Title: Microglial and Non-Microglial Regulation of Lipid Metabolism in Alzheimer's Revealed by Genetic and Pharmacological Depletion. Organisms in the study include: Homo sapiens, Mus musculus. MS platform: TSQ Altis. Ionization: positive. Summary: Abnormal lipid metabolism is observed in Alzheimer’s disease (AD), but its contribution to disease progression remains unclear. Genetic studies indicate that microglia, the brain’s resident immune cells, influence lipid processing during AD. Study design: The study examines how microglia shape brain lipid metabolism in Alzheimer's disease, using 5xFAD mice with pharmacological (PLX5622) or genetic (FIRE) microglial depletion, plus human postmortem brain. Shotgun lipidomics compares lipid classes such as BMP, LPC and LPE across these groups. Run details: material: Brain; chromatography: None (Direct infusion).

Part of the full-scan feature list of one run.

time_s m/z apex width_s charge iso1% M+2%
22 866.9 1.9e5 9 - - -
22 977.1 1.5e5 6 - - -
22 909.2 1.5e5 3 - - -
23 595.8 2.6e5 4 - - -
23 617.6 2.5e5 4 - - -
23 660.6 2.5e5 22 - - -
23 511.6 2.3e5 6 - - -
23 895.7 2.3e5 3 - - -
23 987.7 2.2e5 11 - - -
23 714.5 2.1e5 5 - - -
23 951.1 2.0e5 7 - - -
23 604.7 1.5e5 4 - - -
23 970.2 1.5e5 5 - - -
23 973.1 1.4e5 6 - - -
23 614.0 2.5e5 4 - - -
23 633.3 2.5e5 10 - - -
23 716.4 2.5e5 24 - - -
23 609.0 2.3e5 6 - - -
23 659.0 2.2e5 15 - - -
23 858.8 2.1e5 6 - - -
23 975.8 2.1e5 4 - - -
23 634.0 1.9e5 7 - - -
23 953.4 1.7e5 13 - - -
24 720.2 2.6e5 16 - - -
24 623.4 2.1e5 9 - - -
24 528.7 2.6e5 4 - - -
24 908.5 2.3e5 11 - - -
24 979.5 2.0e5 11 - - -
24 994.2 1.9e5 6 1 64 -
24 803.0 1.9e5 4 - - -
25 566.9 2.5e5 10 - - -
25 535.8 2.5e5 8 - - -
25 964.2 2.2e5 6 - - -
25 938.4 2.2e5 17 - - -
25 625.8 1.8e5 10 - - -
25 993.1 1.6e5 10 - - -
25 714.1 2.3e5 11 - - -
25 668.4 2.3e5 7 - - -
25 869.4 2.2e5 14 - - -
25 779.0 2.0e5 8 - - -
25 994.6 1.7e5 12 - - -
25 969.5 1.5e5 7 - - -
26 662.5 2.6e5 7 - - -
26 955.4 2.5e5 9 - - -
26 730.1 2.4e5 5 - - -
26 618.4 2.2e5 9 - - -
26 658.6 2.1e5 7 - - -
26 963.5 1.9e5 7 - - -
26 982.0 1.8e5 9 - - -
26 581.8 2.6e5 24 - - -
26 666.7 2.2e5 7 - - -
27 616.9 2.5e5 11 - - -
27 980.2 2.4e5 10 - - -
27 937.0 2.2e5 4 - - -
27 883.5 2.1e5 22 - - -
27 992.2 1.9e5 25 - - -
27 925.2 1.9e5 6 - - -
27 542.5 1.8e5 5 - - -
27 949.2 2.5e5 5 - - -
27 923.9 1.7e5 4 - - -
27 909.0 1.4e5 4 - - -
28 826.1 2.5e5 8 - - -
28 596.2 2.5e5 10 - - -
28 569.9 2.4e5 7 - - -
28 652.8 2.4e5 12 - - -
28 904.5 2.2e5 8 - - -
28 673.8 1.6e5 9 - - -
28 622.5 2.4e5 17 - - -
28 621.7 2.2e5 4 - - -
28 980.7 1.9e5 21 - - -
28 648.6 1.9e5 7 - - -
29 696.9 2.6e5 11 - - -
29 718.9 2.4e5 2 - - -
29 894.8 2.2e5 6 - - -
29 887.2 2.2e5 7 - - -
29 606.7 2.5e5 3 - - -
29 875.9 2.4e5 8 - - -
29 941.1 2.2e5 5 - - -
29 518.1 2.1e5 6 - - -
29 888.2 2.0e5 7 - - -
29 927.6 2.0e5 5 - - -
29 624.9 2.0e5 11 - - -
29 925.6 1.9e5 6 - - -
29 668.1 1.8e5 3 - - -
29 967.8 1.5e5 7 - - -
30 976.7 2.3e5 9 - - -
30 880.2 2.3e5 3 - - -
30 972.9 2.2e5 5 - - -
30 928.1 2.2e5 4 - - -
30 882.9 1.9e5 7 - - -
30 969.9 1.6e5 10 - - -
30 953.7 1.5e5 6 - - -
30 660.2 2.4e5 12 - - -
30 502.0 2.2e5 3 - - -
30 625.7 2.0e5 5 - - -
30 993.6 1.9e5 19 - - -
30 895.8 1.9e5 3 - - -
31 656.9 2.5e5 8 - - -
31 918.2 2.1e5 5 - - -
31 618.0 2.1e5 9 - - -
31 667.0 2.0e5 3 - - -
31 827.1 1.5e5 3 - - -
31 901.4 2.5e5 8 - - -
31 912.6 2.4e5 17 - - -
31 982.6 2.1e5 10 - - -
31 511.5 2.1e5 3 - - -
31 804.9 2.1e5 6 - - -
31 923.2 1.8e5 5 - - -
31 989.9 1.2e5 4 - - -
32 974.6 2.5e5 17 - - -
32 987.4 2.0e5 5 - - -
32 993.0 1.3e5 3 - - -
32 960.5 2.3e5 13 - - -
33 940.6 2.6e5 30 - - -
33 985.9 2.0e5 9 - - -
33 893.2 1.9e5 10 - - -
33 997.1 1.8e5 4 - - -
33 996.2 1.8e5 7 - - -
33 959.5 2.0e5 8 - - -
33 951.8 1.7e5 7 - - -
34 972.5 2.3e5 28 - - -
34 825.0 2.2e5 4 - - -
34 970.5 1.9e5 16 - - -
34 845.9 1.8e5 4 - - -
34 533.9 2.6e5 4 - - -
34 979.6 2.3e5 282 1 93 -
34 918.6 2.1e5 13 - - -
34 877.9 2.1e5 10 - - -
35 627.3 2.4e5 3 - - -
35 899.8 2.3e5 14 - - -
35 984.3 2.2e5 15 - - -
35 934.0 2.0e5 10 - - -
35 656.5 2.0e5 4 - - -
35 860.9 1.9e5 7 - - -
35 906.1 1.9e5 5 - - -
35 929.2 1.5e5 4 - - -
35 658.2 2.6e5 4 - - -
35 715.7 2.4e5 13 - - -
35 921.5 2.2e5 16 - - -
35 613.8 2.1e5 7 - - -
35 668.0 2.0e5 5 - - -
36 857.1 2.6e5 2 - - -
36 634.7 2.4e5 4 - - -
36 889.1 2.4e5 14 - - -
36 923.2 2.2e5 14 - - -
36 937.5 2.1e5 8 - - -
36 823.1 2.4e5 3 - - -
36 540.8 2.3e5 3 - - -
36 995.5 2.3e5 19 - - -
36 919.9 2.2e5 4 - - -
36 772.0 2.2e5 6 - - -
37 883.9 2.6e5 5 - - -
37 942.5 2.6e5 40 - - -
37 665.3 2.5e5 22 - - -
37 923.7 2.4e5 5 - - -
37 883.2 2.4e5 5 - - -
37 974.7 2.2e5 8 - - -
37 939.4 2.2e5 15 - - -
37 626.3 2.6e5 4 - - -
37 643.6 2.6e5 10 - - -
37 752.1 2.5e5 3 - - -
37 837.9 2.5e5 9 - - -
37 718.7 2.4e5 8 - - -
37 887.5 2.4e5 12 - - -
38 909.5 2.6e5 33 - - -
38 884.8 2.5e5 10 - - -
38 873.7 2.4e5 8 - - -
38 844.0 2.3e5 5 - - -
38 943.1 2.2e5 9 - - -
38 990.3 1.7e5 4 - - -
38 894.7 2.6e5 6 - - -
38 868.0 2.6e5 8 - - -
38 993.2 2.5e5 5 1 74 -
38 987.5 2.3e5 17 - - -
39 968.6 2.6e5 276 - - -
39 543.9 2.5e5 6 - - -
39 582.2 2.5e5 10 - - -
39 927.6 2.5e5 10 - - -
39 623.5 2.5e5 12 - - -
39 970.5 2.4e5 18 - - -
39 684.1 2.6e5 10 - - -
39 997.9 2.6e5 9 - - -
39 729.0 2.5e5 29 - - -
39 901.2 2.3e5 5 - - -
39 615.9 2.2e5 9 - - -
39 713.9 2.2e5 16 - - -
39 950.3 2.0e5 8 - - -
39 658.2 2.0e5 5 - - -
39 853.1 1.3e5 3 - - -
40 539.9 2.6e5 11 - - -
40 938.6 2.5e5 28 - - -
40 588.4 2.5e5 13 - - -
40 978.4 2.5e5 24 - - -
40 959.7 2.4e5 22 - - -
40 532.6 1.9e5 5 - - -
40 886.0 1.8e5 5 - - -
40 981.4 2.6e5 19 1 87 -
40 937.7 2.6e5 8 - - -
40 690.6 2.5e5 12 - - -
40 886.7 2.4e5 12 - - -
40 847.8 2.2e5 9 - - -
41 647.6 2.6e5 12 - - -
41 883.6 2.6e5 7 - - -
41 919.5 2.5e5 32 - - -
41 896.3 2.5e5 6 - - -
41 957.7 2.3e5 271 - - -
41 908.1 2.1e5 4 - - -
41 975.9 1.9e5 12 - - -
41 546.7 2.6e5 4 - - -
41 973.3 2.6e5 13 1 94 -
41 936.2 2.5e5 5 - - -
41 663.9 2.4e5 16 - - -
41 925.5 2.4e5 25 - - -
41 986.9 1.8e5 8 - - -
42 978.8 2.6e5 9 - - -
42 759.7 2.6e5 7 - - -
42 620.2 2.6e5 4 - - -
42 963.7 2.3e5 17 - - -
42 924.6 2.1e5 23 - - -
42 984.8 2.1e5 5 - - -
42 903.2 2.3e5 11 - - -
43 895.2 2.6e5 17 - - -
43 672.8 2.5e5 2 - - -
43 735.8 2.5e5 3 - - -
43 701.0 2.4e5 4 - - -
43 912.5 2.3e5 268 - - -
43 752.0 2.3e5 4 - - -
43 955.6 2.0e5 10 - - -
43 977.1 2.0e5 5 - - -
43 969.0 1.8e5 5 - - -
43 503.9 1.7e5 7 - - -
43 960.3 2.3e5 9 - - -
43 980.4 2.3e5 11 - - -
43 996.6 1.9e5 3 - - -
44 903.8 2.5e5 12 - - -
44 906.4 2.4e5 10 - - -
44 656.7 2.4e5 12 - - -
44 622.9 2.4e5 13 - - -
44 912.9 2.0e5 5 - - -
44 859.4 2.3e5 5 - - -
44 602.5 2.1e5 7 - - -
45 673.1 2.6e5 8 - - -
45 972.0 2.5e5 22 - - -
45 584.0 2.3e5 11 - - -
45 624.0 2.3e5 25 - - -
45 845.2 2.1e5 2 - - -
45 909.0 2.1e5 4 - - -
45 527.5 2.0e5 5 - - -
45 893.0 1.8e5 4 - - -
45 986.0 1.7e5 10 - - -
45 994.0 1.3e5 3 - - -
45 989.7 2.3e5 262 - - -
46 886.0 2.4e5 3 - - -
46 973.6 2.4e5 261 - - -
46 668.3 2.6e5 278 - - -
46 971.4 2.6e5 10 - - -
46 584.7 2.6e5 10 - - -
46 969.5 2.6e5 27 - - -
46 676.3 2.5e5 3 - - -
46 864.2 2.3e5 4 - - -
46 995.3 2.2e5 13 - - -
46 959.2 2.1e5 14 - - -
46 879.6 1.8e5 5 - - -
47 829.0 2.5e5 3 - - -
47 964.6 2.4e5 15 - - -
47 601.8 2.2e5 4 - - -
47 882.8 2.0e5 9 - - -
47 808.8 2.6e5 3 - - -
47 875.1 2.4e5 11 - - -
47 862.0 1.9e5 8 - - -
47 975.7 1.9e5 4 - - -
47 981.0 1.8e5 5 - - -
47 655.5 1.7e5 7 - - -
48 667.3 2.6e5 262 - - -
48 584.3 2.5e5 8 - - -
48 961.4 2.5e5 4 - - -
48 889.6 2.3e5 6 - - -
48 684.8 2.2e5 4 - - -
48 862.8 2.1e5 13 - - -
48 689.7 2.1e5 4 - - -
48 903.1 1.9e5 4 - - -
49 992.8 2.4e5 279 - - -
49 933.2 2.4e5 9 - - -
49 544.7 2.2e5 7 - - -
49 852.0 2.2e5 6 - - -
49 716.2 2.6e5 13 - - -
49 590.0 2.5e5 10 - - -
49 861.2 2.4e5 7 - - -
49 658.0 2.4e5 9 - - -
49 643.4 2.3e5 4 - - -
49 894.8 1.8e5 4 - - -
50 991.4 2.6e5 16 - - -
50 728.5 2.6e5 8 - - -
50 668.8 2.6e5 5 - - -
50 969.9 1.9e5 8 - - -
50 906.6 2.5e5 254 - - -
50 690.0 2.5e5 264 - - -
50 540.7 2.5e5 6 - - -
50 976.4 2.5e5 9 1 96 -
50 729.5 2.5e5 11 - - -
50 966.3 2.3e5 9 - - -
50 971.7 2.0e5 253 1 89 -
50 961.0 1.8e5 8 - - -
50 935.7 1.7e5 4 - - -
51 727.9 2.5e5 6 - - -
51 645.5 2.5e5 264 - - -
51 581.7 2.4e5 10 - - -
51 619.2 2.2e5 4 - - -
51 976.9 2.0e5 5 - - -
51 915.8 1.7e5 3 - - -
51 876.7 2.6e5 8 - - -
51 882.3 2.6e5 18 - - -
51 552.5 2.4e5 3 - - -
51 906.0 2.3e5 3 - - -
51 957.0 2.2e5 8 - - -
51 709.6 2.2e5 4 - - -
51 587.8 2.2e5 17 - - -
51 912.9 2.1e5 4 - - -
51 920.8 2.1e5 6 - - -
51 624.8 2.0e5 3 - - -
51 995.8 1.9e5 8 - - -
52 718.5 2.5e5 11 - - -
52 937.8 2.4e5 8 - - -
52 802.9 2.3e5 5 - - -
52 941.1 2.2e5 9 - - -
52 956.1 2.0e5 7 - - -
52 880.9 1.3e5 3 - - -
52 578.2 2.5e5 16 - - -
52 900.5 2.5e5 254 - - -
52 990.6 2.4e5 261 - - -
52 714.0 2.2e5 16 - - -
53 612.7 2.4e5 12 - - -
53 602.2 2.3e5 253 - - -
53 872.1 2.2e5 3 - - -
53 952.8 1.7e5 6 - - -
53 605.4 2.5e5 7 - - -
53 978.3 2.5e5 13 - - -
53 926.9 2.2e5 5 - - -
53 918.0 2.1e5 2 - - -
53 956.5 2.0e5 256 - - -
54 577.8 2.6e5 10 - - -
54 887.6 2.4e5 10 - - -
54 728.8 2.3e5 4 - - -
54 975.7 2.2e5 256 - - -
54 974.8 2.2e5 8 - - -
54 905.7 2.1e5 6 - - -
54 886.5 2.1e5 9 - - -
54 986.5 2.0e5 256 - - -
54 893.1 2.6e5 8 - - -
54 663.5 2.6e5 8 - - -
54 865.5 2.5e5 255 - - -
54 913.2 2.3e5 251 - - -
54 686.4 2.3e5 251 - - -
54 875.5 2.3e5 7 - - -
54 918.5 2.2e5 8 - - -
54 909.2 1.9e5 4 - - -
55 590.4 2.6e5 11 - - -
55 656.2 2.5e5 7 - - -
55 668.8 2.5e5 5 - - -
55 994.8 2.3e5 10 1 92 -
55 993.6 2.2e5 265 - - -
55 942.1 2.2e5 4 - - -
55 919.0 2.1e5 256 - - -
55 960.1 2.0e5 5 - - -
55 999.0 1.9e5 4 - - -
55 887.0 1.9e5 5 - - -
55 910.8 2.6e5 250 - - -
55 726.8 2.5e5 8 - - -
55 525.6 2.2e5 5 - - -
55 958.2 2.2e5 4 - - -
55 632.7 2.2e5 8 - - -
55 955.0 1.8e5 4 - - -
55 979.2 1.8e5 4 - - -
55 586.5 1.6e5 6 - - -
56 986.2 2.3e5 253 - - -
56 584.0 2.3e5 11 - - -
56 883.8 2.0e5 7 - - -
56 688.8 2.0e5 4 - - -
56 990.0 2.0e5 250 - - -
56 891.8 1.8e5 5 - - -
56 589.7 2.5e5 5 - - -
56 909.6 2.5e5 256 - - -
56 559.5 2.3e5 13 - - -
56 976.5 1.9e5 254 - - -
56 721.7 1.8e5 253 - - -
57 907.8 2.6e5 6 1 84 -
57 715.8 2.6e5 256 - - -
57 687.4 2.6e5 256 - - -
57 936.4 2.6e5 264 1 78 -
57 935.4 2.5e5 262 - - -
57 882.0 2.4e5 251 - - -
57 999.4 2.4e5 9 - - -
57 896.5 2.4e5 293 - - -
57 634.0 2.4e5 252 - - -
57 837.9 2.3e5 246 - - -
57 983.2 1.8e5 253 - - -
57 987.6 1.7e5 248 - - -
57 939.1 1.7e5 3 - - -
57 718.2 2.6e5 251 - - -
57 894.4 2.6e5 248 - - -
